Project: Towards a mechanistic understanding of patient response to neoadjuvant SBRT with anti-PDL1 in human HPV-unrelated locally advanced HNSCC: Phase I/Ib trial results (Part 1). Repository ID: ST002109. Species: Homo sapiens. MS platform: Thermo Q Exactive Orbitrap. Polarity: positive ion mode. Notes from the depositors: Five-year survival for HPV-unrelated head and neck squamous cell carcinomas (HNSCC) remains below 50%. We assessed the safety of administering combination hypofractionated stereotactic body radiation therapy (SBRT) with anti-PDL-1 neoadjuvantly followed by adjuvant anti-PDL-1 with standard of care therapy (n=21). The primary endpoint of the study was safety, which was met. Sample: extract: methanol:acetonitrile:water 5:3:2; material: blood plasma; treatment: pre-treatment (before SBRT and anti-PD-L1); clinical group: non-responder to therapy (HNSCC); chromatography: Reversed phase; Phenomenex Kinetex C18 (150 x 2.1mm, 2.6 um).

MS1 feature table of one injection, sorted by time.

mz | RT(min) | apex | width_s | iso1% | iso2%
391.284 | 2.08 | 8.7e3 | 7 | - | -
479.296 | 2.08 | 8.6e3 | 4 | - | -
191.107 | 2.08 | 8.4e3 | 2 | - | -
432.310 | 2.08 | 1.6e5 | 4 | 32 | -
279.093 | 2.08 | 1.5e5 | 4 | - | -
463.232 | 2.08 | 1.2e5 | 4 | 34 | -
526.264 | 2.08 | 7.6e4 | 4 | 30 | -
414.300 | 2.08 | 6.8e4 | 4 | 34 | -
329.005 | 2.08 | 4.9e4 | 3 | - | -
327.008 | 2.08 | 4.7e4 | 3 | - | -
593.333 | 2.08 | 3.0e4 | 2 | 31 | -
283.238 | 2.08 | 2.8e4 | 7 | - | -
467.348 | 2.08 | 2.6e4 | 4 | - | -
311.185 | 2.08 | 2.4e4 | 3 | - | -
465.284 | 2.08 | 2.3e4 | 3 | - | -
500.321 | 2.08 | 1.9e4 | 2 | - | -
225.148 | 2.08 | 1.8e4 | 4 | - | -
233.078 | 2.08 | 1.4e4 | 9 | - | -
796.523 | 2.08 | 1.3e4 | 4 | - | -
595.347 | 2.08 | 1.3e4 | 2 | - | -
356.212 | 2.08 | 1.1e4 | 3 | - | -
356.293 | 2.08 | 1.1e4 | 3 | - | -
531.219 | 2.08 | 1.1e4 | 2 | - | -
327.271 | 2.08 | 9.3e3 | 4 | - | -
773.652 | 2.08 | 9.1e3 | 7 | - | -
277.201 | 2.08 | 8.2e3 | 4 | - | -
724.526 | 2.08 | 7.2e3 | 5 | - | -
396.310 | 2.08 | 7.1e3 | 2 | - | -
246.134 | 2.09 | 1.1e4 | 2 | - | -
794.566 | 2.09 | 1.1e4 | 7 | - | -
626.352 | 2.09 | 9.0e3 | 5 | - | -
387.193 | 2.10 | 3.9e4 | 3 | - | -
305.222 | 2.10 | 2.8e4 | 3 | - | -
177.055 | 2.10 | 2.3e4 | 3 | - | -
300.289 | 2.10 | 1.9e4 | 3 | - | -
119.086 | 2.11 | 4.5e4 | 5 | - | -
340.357 | 2.11 | 6.7e3 | 4 | - | -
241.104 | 2.11 | 5.8e3 | 4 | - | -
460.269 | 2.12 | 2.3e5 | 3 | 28 | 5
432.238 | 2.12 | 1.6e5 | 3 | 29 | -
